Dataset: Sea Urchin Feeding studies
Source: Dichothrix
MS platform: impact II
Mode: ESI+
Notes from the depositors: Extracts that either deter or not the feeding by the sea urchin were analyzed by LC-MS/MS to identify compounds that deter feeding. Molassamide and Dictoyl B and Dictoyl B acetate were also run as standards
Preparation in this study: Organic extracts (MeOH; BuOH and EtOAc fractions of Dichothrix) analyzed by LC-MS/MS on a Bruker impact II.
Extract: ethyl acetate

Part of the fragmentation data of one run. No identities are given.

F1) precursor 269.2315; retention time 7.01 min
m/z 269.233|999 267.212|99 252.207|71 210.186|122 199.148|34 196.169|44 185.133|55 171.116|55 169.101|31 157.101|59 145.101|98 131.086|59 114.102|123 105.070|110 95.085|76 86.096|61 81.069|59 69.069|120.

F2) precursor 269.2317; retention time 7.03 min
m/z 269.233|999 267.211|114 210.186|130 196.171|58 185.133|59 173.133|43 171.116|43 169.101|46 159.117|62 157.101|52 155.086|36 145.101|80 131.085|67 119.085|90 114.102|111 105.069|94 95.085|76 86.096|62 81.069|89 72.080|119.

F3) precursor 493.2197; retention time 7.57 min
m/z 493.221|999 308.128|116 244.096|96 150.091|384 72.080|34.

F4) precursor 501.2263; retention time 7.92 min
m/z 501.226|999 308.127|228 158.083|47 150.091|476.

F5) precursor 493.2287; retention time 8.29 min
m/z 493.228|999 308.127|132 181.122|127 150.091|447 107.048|34.

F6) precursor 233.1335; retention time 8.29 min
m/z 163.111|999 135.117|397 107.085|318 93.069|134.

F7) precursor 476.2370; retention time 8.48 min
m/z 476.236|999 387.152|39 274.144|227 150.091|411 114.090|28 72.080|21.

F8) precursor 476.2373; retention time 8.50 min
m/z 476.236|999 387.152|62 304.116|28 293.153|30 284.143|62 274.144|234 250.113|32 150.091|360 72.079|40.

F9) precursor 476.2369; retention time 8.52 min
m/z 476.236|999 284.144|61 274.143|381 150.091|499 72.080|62.

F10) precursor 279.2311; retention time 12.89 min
m/z 279.233|607 261.222|194 187.149|85 173.134|74 161.132|78 147.117|111 141.091|148 133.102|124 123.117|999 121.101|124 113.096|319 107.086|129 95.085|490 81.070|225 67.054|41.

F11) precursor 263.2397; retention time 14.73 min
m/z 245.226|428 137.132|250 123.116|325 109.101|633 95.085|999 81.069|992.

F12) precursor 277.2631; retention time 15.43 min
m/z 277.264|999 95.085|114 81.069|132.

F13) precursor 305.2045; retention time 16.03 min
m/z 305.205|999 249.143|65 207.096|49 193.080|115 175.123|37 161.107|52 135.092|41 128.053|74 107.085|42 105.070|43 93.070|68 81.069|73 79.054|39.

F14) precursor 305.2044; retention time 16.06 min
m/z 305.206|999 303.224|79 249.143|62 207.096|52 193.080|103 164.109|54 145.101|45 135.092|57 121.101|82 107.086|72 105.070|81 93.070|114 81.070|122 79.054|56.

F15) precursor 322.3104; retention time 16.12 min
m/z 218.191|102 109.102|54 105.070|999 88.112|280.

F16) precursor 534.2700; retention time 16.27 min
m/z 534.271|726 200.108|184 127.112|85 121.065|999 98.060|47.

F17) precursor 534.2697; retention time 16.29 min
m/z 534.270|682 200.108|200 127.112|84 121.065|999 109.101|44.

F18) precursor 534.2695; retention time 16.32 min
m/z 534.272|736 200.107|183 121.065|999 104.108|39.

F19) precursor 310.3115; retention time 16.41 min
m/z 310.311|999 308.237|156 95.087|47 83.086|68.

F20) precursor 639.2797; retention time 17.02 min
m/z 639.282|999 607.255|17 581.400|88 580.269|27 565.245|720 537.250|21 521.255|57 503.245|69 480.252|137 465.229|203 411.268|23 355.242|20 277.195|15 251.180|40 209.132|15 147.080|15 119.085|15 109.101|115.

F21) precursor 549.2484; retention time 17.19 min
m/z 549.249|999 505.261|146 503.247|173 477.264|312 236.149|130 119.085|54.

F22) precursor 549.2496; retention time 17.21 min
m/z 549.250|999 503.247|178 477.266|364 236.150|99 157.102|53 119.085|83.

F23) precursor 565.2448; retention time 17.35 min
m/z 565.245|999 563.379|50 537.250|68 521.257|112 503.246|170 493.261|59 492.216|41 477.266|33 452.222|61 420.232|76 209.133|33 201.165|29 197.133|31 185.132|30 183.118|32 175.148|60 171.117|41 159.117|56 157.101|53 147.117|41 145.101|87 143.086|32 135.117|61 133.101|78 121.101|74 119.085|124 107.086|71 104.107|51.

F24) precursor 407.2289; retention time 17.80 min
m/z 407.230|999 405.215|97 122.979|70 119.086|61 109.101|59 105.070|109 95.085|120 91.054|137 81.069|124 67.053|45.

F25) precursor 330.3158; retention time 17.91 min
m/z 330.316|999 328.299|423 260.238|561 132.081|44 70.065|85.

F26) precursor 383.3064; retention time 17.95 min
m/z 383.306|999 244.170|641 105.069|88 81.069|46.

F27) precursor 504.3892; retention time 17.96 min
m/z 504.389|739 132.102|226 104.107|999 86.096|44.

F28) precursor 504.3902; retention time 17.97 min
m/z 504.389|734 132.102|200 104.107|999 73.028|30.

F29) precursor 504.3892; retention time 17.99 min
m/z 504.389|650 132.102|204 104.107|999 86.097|34.

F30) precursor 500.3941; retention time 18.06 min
m/z 500.395|999 144.103|92 104.107|170 95.085|54.

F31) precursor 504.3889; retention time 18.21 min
m/z 504.390|653 132.102|212 104.107|999 86.096|32.

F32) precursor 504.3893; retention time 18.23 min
m/z 504.389|658 132.102|203 104.107|999 86.096|37.

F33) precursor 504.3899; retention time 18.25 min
m/z 504.390|418 132.102|207 104.107|999 86.096|42 73.028|26.

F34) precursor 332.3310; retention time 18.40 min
m/z 332.332|999 330.317|120 262.254|904 260.237|56.

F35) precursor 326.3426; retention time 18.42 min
m/z 270.279|243 186.223|999 86.096|176.

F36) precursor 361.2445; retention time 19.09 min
m/z 361.245|999 290.285|98 122.978|98 104.968|183 81.070|39.

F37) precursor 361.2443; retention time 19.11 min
m/z 361.245|999 304.301|41 290.284|138 122.979|130 104.968|201.

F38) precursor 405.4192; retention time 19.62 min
m/z 405.420|999 335.343|290 151.075|466 105.070|35.

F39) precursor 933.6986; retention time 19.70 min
m/z 467.352|400 449.342|173 253.123|68 242.126|159 241.123|999 227.107|30 225.128|24 223.112|71 213.092|35 187.076|111 171.081|24.

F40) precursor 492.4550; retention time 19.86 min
m/z 492.457|999 490.441|268 422.378|148 105.070|50.

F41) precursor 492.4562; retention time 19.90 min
m/z 492.456|999 490.441|346 422.378|168 202.159|63 177.150|73 105.070|53.

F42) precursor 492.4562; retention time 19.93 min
m/z 492.456|999 490.441|356 422.380|190 204.174|53 105.070|88.

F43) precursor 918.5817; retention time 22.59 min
m/z 639.281|608 621.272|999 579.261|337 551.267|115.

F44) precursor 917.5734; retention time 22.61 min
m/z 917.577|999 915.563|58 639.281|205 621.272|296 579.261|120 551.270|43.

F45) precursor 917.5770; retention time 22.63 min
m/z 917.578|999 639.283|236 621.274|326 579.261|136 552.274|42.

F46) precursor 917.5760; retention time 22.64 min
m/z 917.579|999 915.566|45 639.281|278 621.272|307 579.263|142 551.267|65.

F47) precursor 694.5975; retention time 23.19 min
m/z 694.597|999 458.385|775 130.050|146 84.044|38.

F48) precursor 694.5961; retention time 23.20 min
m/z 694.598|999 458.385|908 130.050|188 84.044|51.

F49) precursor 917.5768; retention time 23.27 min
m/z 917.578|999 830.570|60 639.281|282 579.261|226 551.266|610 480.253|29.

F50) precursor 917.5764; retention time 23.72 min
m/z 917.578|999 858.565|16 830.571|35 799.552|22 640.285|264 639.282|684 607.255|118 580.265|303 579.260|600 565.244|236 552.271|469 551.265|566 547.234|14 521.254|65 503.244|69 480.251|50 465.228|14.

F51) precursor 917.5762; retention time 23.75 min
m/z 917.579|999 858.564|17 830.572|34 799.554|23 640.285|271 639.282|700 607.256|115 580.266|307 579.261|619 565.245|234 552.272|450 551.266|523 521.255|69 503.245|72 480.252|51 465.228|15.

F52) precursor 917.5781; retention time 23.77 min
m/z 917.579|999 858.567|17 830.571|34 799.553|23 640.285|261 639.282|709 607.256|117 580.265|324 579.261|620 565.245|241 553.277|110 552.272|427 551.266|489 521.255|65 503.245|73 480.252|55 465.229|17.

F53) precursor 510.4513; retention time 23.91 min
m/z 510.452|999 492.442|135 474.431|175 400.396|70 356.280|101 170.118|191 152.107|75 109.101|51 95.085|67.
